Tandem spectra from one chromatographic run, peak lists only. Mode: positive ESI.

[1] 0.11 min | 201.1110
101.1139  6
111.0846  31
129.0913  100
147.1156  8
169.0197  18
183.1313  97

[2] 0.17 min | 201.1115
111.0749  31
129.0517  100
147.0726  7
168.9809  18
173.0129  6
183.1067  94

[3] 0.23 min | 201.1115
101.0903  4
111.1008  32
129.0739  100
147.0881  7
169.0392  18
173.0538  5
183.1086  99

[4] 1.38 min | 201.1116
101.1312  4
111.0889  29
129.0836  96
147.0946  8
169.0539  14
183.1053  100

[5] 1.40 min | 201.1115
101.1224  5
111.0957  29
129.0542  100
147.0773  6
168.9977  16
183.1023  96

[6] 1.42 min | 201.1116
111.1002  31
129.0718  100
147.0625  7
169.0147  14
183.0798  97

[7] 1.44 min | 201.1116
111.0818  30
129.0728  99
147.0641  7
155.0324  4
169.0035  13
183.0987  100

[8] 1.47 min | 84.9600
57.0356  100
59.0067  15
67.1319  79

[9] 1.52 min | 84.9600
57.0872  100
67.1831  20
71.0270  8

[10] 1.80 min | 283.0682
140.9421  4
152.9569  40
165.0121  5
214.8275  26
217.0546  18
219.1693  13
222.9463  10
224.7388  14
239.0854  100
240.1800  5
244.9742  12
246.9377  12
265.1485  5

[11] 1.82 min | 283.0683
141.0477  4
152.9695  40
157.1811  4
165.1218  6
214.8886  20
217.1316  14
219.1821  13
222.9658  7
224.9114  13
239.1349  100
240.1047  5
244.9203  10
246.9228  13

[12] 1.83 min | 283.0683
141.0825  5
152.9836  49
214.9139  15
217.2050  16
219.1750  12
223.0241  8
224.9531  10
236.9820  5
239.0917  100
240.2527  8
244.9149  10
246.8697  5

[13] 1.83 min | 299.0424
104.1404  35
112.9969  14
115.0158  12
180.9802  78
183.0325  8
216.9293  8
224.9984  12
230.8727  100
239.0871  78
241.0225  23
252.9198  10
255.1110  9
261.0408  41
262.8778  45

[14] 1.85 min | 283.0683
141.0440  6
152.9435  36
214.9670  9
217.1227  19
219.1077  12
223.0294  6
224.9575  8
239.0928  100
240.0845  8
244.8573  7
247.0060  7

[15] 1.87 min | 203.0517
85.0079  6
117.0920  12
143.0158  100
185.0923  25

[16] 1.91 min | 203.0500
113.0852  8
116.1090  18
130.0871  8
142.1628  5
143.0916  100
158.1435  55
165.0696  7
172.1554  56
175.0621  12
185.1566  36

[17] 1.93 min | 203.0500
70.0615  10
72.1038  4
82.9893  4
116.0898  64
133.1019  42
143.0372  29
158.1095  83
159.1199  5
172.0519  100
185.0724  13

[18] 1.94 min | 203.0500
88.1021  29
115.1341  25
116.1137  42
133.1114  46
143.0232  17
158.1145  71
172.1207  100
185.1148  4

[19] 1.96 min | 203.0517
70.0937  5
88.1251  30
100.0911  19
115.0990  22
116.0586  50
126.1206  7
133.1790  37
143.1217  15
158.1051  40
172.1131  100
185.1282  16

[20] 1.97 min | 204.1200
60.0789  15
85.0362  100
144.1549  6
145.0492  84

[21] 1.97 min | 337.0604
132.0338  8
138.0947  7
146.0946  5
175.0752  22
203.0939  100
204.0193  65
217.1044  65
221.1531  12
233.0806  21
247.1111  91
275.0896  7
279.1238  60
291.0898  13
293.1488  12

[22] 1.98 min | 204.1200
60.1103  14
85.0727  100
144.1573  7
145.0874  94

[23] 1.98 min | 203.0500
83.0882  11
99.1126  5
113.1494  8
115.1003  43
116.1045  53
133.1337  47
143.1362  45
144.1344  4
158.1942  68
167.1298  6
172.1978  100
185.2070  80

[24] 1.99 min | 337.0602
132.0436  8
138.0983  8
146.0735  5
175.1064  25
203.1026  100
204.0716  72
217.1041  63
221.1105  11
233.0918  21
247.1308  92
275.1571  6
279.1384  64
291.1481  14
293.1703  13

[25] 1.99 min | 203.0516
88.1139  41
100.0660  36
112.1353  8
115.0685  11
116.1567  75
125.1228  17
126.1150  15
133.0999  55
143.0749  88
158.1968  36
167.2073  7
172.0994  100
185.1503  60
186.1923  13

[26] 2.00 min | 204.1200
60.0845  13
85.0742  100
144.1819  6
145.0592  84

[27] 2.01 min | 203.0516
100.0645  37
129.1396  5
133.1432  16
142.9675  100
158.1983  64
185.0440  58
186.1298  10

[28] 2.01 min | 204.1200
85.1061  100
144.1330  5
145.0922  85

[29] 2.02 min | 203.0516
81.0870  7
102.0798  9
116.1287  48
143.0696  100
144.1047  4
157.1276  8
158.1802  44
159.1320  7
160.0200  6
185.0612  60
186.2110  10

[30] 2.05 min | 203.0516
62.0686  5
70.0837  14
80.9990  6
128.1082  5
130.1290  5
133.1483  20
143.0264  100
158.0940  73
172.1820  85
185.0874  57
186.1479  7

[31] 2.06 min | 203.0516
83.0792  9
88.1094  13
100.1114  23
113.0974  16
143.0639  100
158.1838  53
171.0748  5
185.1015  66
188.0158  4

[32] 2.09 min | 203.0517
81.0996  4
82.9273  4
116.1051  35
125.1262  11
126.1521  6
133.1707  30
143.1003  100
158.1951  42
160.1669  7
172.1081  80
174.9301  12
185.0811  46
186.1979  10

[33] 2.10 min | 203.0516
83.0290  4
113.0430  8
116.1538  12
139.1736  5
143.0984  55
144.1564  8
146.0116  11
158.1641  41
172.1481  100
175.0798  5
180.9098  5
184.1165  7
185.1060  58

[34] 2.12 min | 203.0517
72.0433  5
116.1131  81
126.1373  9
143.1619  100
147.1365  6
159.1482  16
160.1032  5
175.0413  10
185.1761  85
186.1360  16

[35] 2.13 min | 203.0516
83.0046  8
115.0941  11
126.1293  9
143.0550  100
158.1358  82
159.0994  7
160.1582  10
167.1786  7
172.2225  65
172.9359  7
174.0335  5
184.9615  84

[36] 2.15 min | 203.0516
100.0883  26
113.1213  13
116.1330  23
143.0839  53
158.1704  78
160.0517  4
172.0961  100
175.1008  5
183.1722  8
185.0577  85

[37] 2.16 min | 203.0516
88.1058  21
114.9821  15
133.1749  17
143.0896  65
144.1746  8
158.1647  57
161.1521  7
167.1032  8
172.1795  70
175.1949  15
185.1397  100
186.2171  6
188.0322  5

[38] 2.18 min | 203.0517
88.1118  30
113.1160  5
126.1373  22
143.0991  50
146.9884  9
158.2050  43
159.1704  5
172.1269  100
185.0972  96
186.0938  11

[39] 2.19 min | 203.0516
83.0137  4
115.1514  29
116.0512  49
130.9873  6
133.1672  43
143.0523  52
159.0821  7
172.1509  79
175.0299  8
185.1719  100
186.1139  12

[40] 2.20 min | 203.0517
88.1043  56
89.1223  10
113.1335  13
115.1318  26
116.1329  80
133.1657  35
143.1292  93
146.0739  8
158.1231  64
160.1044  8
172.0974  69
175.1113  7
185.1016  100
188.1658  13

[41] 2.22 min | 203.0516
88.0738  39
133.1475  65
143.0726  41
147.1038  5
158.1309  41
159.2068  16
172.1279  100
175.1533  8

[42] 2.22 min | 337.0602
132.0455  7
138.0517  7
175.0635  23
177.9718  4
203.0678  100
204.0066  71
217.0818  63
221.0676  11
233.0827  18
247.0931  89
275.1252  7
279.1247  63
291.0930  10
293.1288  12

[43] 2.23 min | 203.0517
115.1350  19
116.0924  51
123.1301  10
143.0273  65
152.9218  5
158.1171  70
172.1969  100
175.0462  11
185.1343  47
186.1012  6

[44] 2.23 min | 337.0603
132.0698  8
138.1149  7
146.0875  5
175.1068  23
203.1187  100
204.0558  72
217.0952  66
221.1115  11
233.1144  19
247.1423  91
275.1310  7
279.1650  65
291.1296  10
293.1971  13

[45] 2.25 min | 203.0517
115.1374  25
131.0537  4
143.0557  100
146.1271  6
150.1117  7
158.1908  87
159.1583  15
160.0477  8
172.1451  96
175.0547  52
185.1235  79
186.0357  36

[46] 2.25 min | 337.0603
132.0376  8
138.0955  8
146.0578  5
175.0697  25
203.0726  100
204.0198  70
217.0702  63
221.1121  12
233.0642  20
247.1265  90
275.1347  7
279.1382  63
291.1115  10
293.1635  13

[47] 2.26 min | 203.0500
113.0086  10
114.1304  18
143.1422  63
144.1308  6
158.2029  79
159.1195  10
161.0553  5
166.0170  5
172.0970  84
175.0609  33
184.2103  9
185.1828  100
186.2224  6
188.0115  9

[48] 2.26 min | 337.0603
132.0560  7
138.0846  7
175.0901  23
178.0322  5
203.0998  100
204.0102  71
217.0861  64
221.1010  11
233.1025  22
247.1046  89
275.1591  7
279.1291  63
291.1197  10
293.1283  12

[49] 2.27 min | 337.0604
132.0321  8
138.0780  7
146.0457  4
175.0631  23
203.0819  100
204.0053  69
217.0703  65
221.0821  11
233.0779  21
247.0728  87
275.0974  7
279.1041  62
291.0624  10
293.1229  10

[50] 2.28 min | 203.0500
100.0593  52
105.0768  6
116.1264  70
125.1221  10
130.1711  7
143.1181  43
146.1284  10
147.1458  8
158.1761  53
159.0279  4
172.1647  100
175.1123  27
185.2328  79
186.1764  30

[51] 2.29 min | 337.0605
132.0715  9
138.1221  6
146.1009  4
175.1007  23
203.0955  100
204.0302  71
217.0933  66
221.1158  13
233.1382  19
247.1392  94
275.1396  6
279.1704  65
291.1359  10
293.1949  12

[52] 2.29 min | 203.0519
100.0830  44
115.0621  17
116.1242  34
125.1411  25
130.1311  12
133.1094  26
143.1580  36
157.1143  9
158.2063  35
160.1628  13
172.0720  80
175.0747  19
185.0688  100
186.0494  15

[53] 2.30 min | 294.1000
132.0646  18
133.0390  9
160.0798  100
161.0438  75
247.1286  6
248.1475  11

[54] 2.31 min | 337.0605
132.0836  7
138.1370  7
146.0970  5
175.0977  24
203.1368  100
204.0589  72
217.1160  66
221.1178  11
233.1174  20
247.1412  88
275.1791  7
279.1699  60
291.1384  12
293.1652  11

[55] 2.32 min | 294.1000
132.0654  17
133.0768  8
160.1031  100
161.0687  58
247.1608  6
248.1531  9

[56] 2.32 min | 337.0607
132.0191  6
138.0765  6
175.0513  25
178.0235  5
203.0772  100
204.0138  71
217.0752  64
221.0943  12
233.0822  21
247.0898  94
275.1082  6
279.1143  63
291.0923  12
293.1116  12

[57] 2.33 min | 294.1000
132.1135  19
133.1006  9
160.0719  100
161.0628  71
247.1484  6
248.1411  11

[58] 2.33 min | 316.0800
138.1653  32
154.1269  23
156.1285  18
163.1903  8
168.1375  8
195.0833  18
207.1100  8
211.1243  29
213.1491  9
225.1505  15
239.1331  100
253.1578  29
255.1771  8
271.1445  31

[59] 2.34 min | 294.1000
132.1136  18
133.1256  12
160.0949  100
161.0732  80
247.1799  6
248.1487  12

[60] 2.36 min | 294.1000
132.0529  18
133.0917  7
160.0325  100
161.0213  55
247.0886  7
248.0877  8

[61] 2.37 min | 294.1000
132.1063  19
133.1145  10
160.0887  100
161.0923  67
247.1546  7
248.1703  9

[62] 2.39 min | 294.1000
132.1251  17
133.1200  10
160.0872  100
161.0855  75
247.1824  5
248.1964  10

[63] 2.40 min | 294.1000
132.1061  19
133.0902  10
160.0852  100
161.0572  68
247.1386  7
248.1298  10

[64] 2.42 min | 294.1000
132.0536  19
133.0749  10
160.0852  100
161.0471  81
247.1420  6
248.1289  13

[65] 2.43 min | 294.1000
132.1172  18
133.1379  8
160.1165  100
161.0923  65
247.1415  7
248.1454  9

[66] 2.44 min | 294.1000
132.1035  18
133.1010  10
160.1155  100
161.0822  79
247.1802  6
248.1410  12

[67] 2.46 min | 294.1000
132.1417  19
133.1281  10
160.0915  100
161.1046  76
247.2151  7
248.1995  11

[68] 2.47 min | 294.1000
132.1000  18
133.0898  9
160.0942  100
161.0712  86
247.1663  5
248.1476  13

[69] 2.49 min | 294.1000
132.1202  19
133.1350  10
160.0910  100
161.0684  76
247.1399  6
248.1453  13

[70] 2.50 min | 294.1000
132.1249  19
133.1226  10
160.1315  100
161.0886  73
247.1619  6
248.1501  11

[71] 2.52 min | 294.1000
132.0945  18
133.0829  8
160.0884  100
161.0626  71
247.0931  6
248.1270  11

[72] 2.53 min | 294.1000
132.1033  19
133.1126  9
160.0661  100
161.0899  74
247.1576  6
248.1539  11

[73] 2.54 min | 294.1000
132.0913  15
133.0862  6
160.0528  100
161.0535  43
247.1218  8
248.1430  7

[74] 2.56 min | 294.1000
132.0643  18
133.0479  10
160.1025  100
161.0508  73
247.1207  7
248.1217  12

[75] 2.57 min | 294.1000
132.0902  19
133.0745  7
160.0479  100
161.0424  55
247.1437  8
248.1440  8

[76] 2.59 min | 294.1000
132.0952  18
133.0939  12
160.0846  100
161.0648  80
247.1343  6
248.1638  12

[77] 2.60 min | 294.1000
132.0706  17
133.1015  9
160.0900  100
161.0465  69
247.1656  6
248.1562  11

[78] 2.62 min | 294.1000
132.1063  19
133.1237  10
160.0955  100
161.0606  78
247.1796  6
248.1421  12

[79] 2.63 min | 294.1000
132.0707  17
133.0857  9
160.0534  100
161.0420  68
247.1135  6
248.1236  11

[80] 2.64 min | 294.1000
132.0831  18
133.0782  9
160.0576  100
161.0361  64
247.1165  7
248.1405  10

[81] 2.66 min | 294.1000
132.0684  19
133.0730  9
160.0639  100
161.0443  72
247.1265  6
248.1212  13

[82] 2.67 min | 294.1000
132.1400  18
133.1546  9
160.1414  100
161.1192  78
247.1971  6
248.1833  11

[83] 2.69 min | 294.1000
132.0911  17
133.0802  11
160.0939  100
161.0460  77
247.1532  6
248.1232  11

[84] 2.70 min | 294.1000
132.0941  19
133.1072  7
160.1001  100
161.0790  52
247.1382  7
248.1741  8

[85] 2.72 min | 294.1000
132.1284  20
133.1162  10
160.1203  100
161.0858  79
247.1501  6
248.1696  11

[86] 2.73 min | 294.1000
132.0795  19
133.0745  9
160.0576  100
161.0331  79
247.1336  7
248.0985  13

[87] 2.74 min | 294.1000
132.0771  17
133.1030  6
160.0644  100
161.0450  51
247.1023  9
248.1184  7

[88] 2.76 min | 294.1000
132.0712  17
133.0935  9
160.0730  100
161.0526  68
247.1588  7
248.1220  10

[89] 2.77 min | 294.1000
132.1016  18
133.0959  10
160.0988  100
161.0692  75
247.1118  7
248.1401  12

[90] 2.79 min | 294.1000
132.1005  18
133.0901  8
160.0627  100
161.0568  70
247.1516  7
248.1451  12

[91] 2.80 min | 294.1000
132.1181  18
133.1037  10
160.0771  100
161.0768  82
247.1704  6
248.1649  12

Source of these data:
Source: Homo sapiens
Mass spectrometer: LTQ Orbitrap Velos (Thermo Scientific)
Study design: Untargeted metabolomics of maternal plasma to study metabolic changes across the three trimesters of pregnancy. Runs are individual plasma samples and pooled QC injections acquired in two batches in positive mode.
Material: maternal plasma
Data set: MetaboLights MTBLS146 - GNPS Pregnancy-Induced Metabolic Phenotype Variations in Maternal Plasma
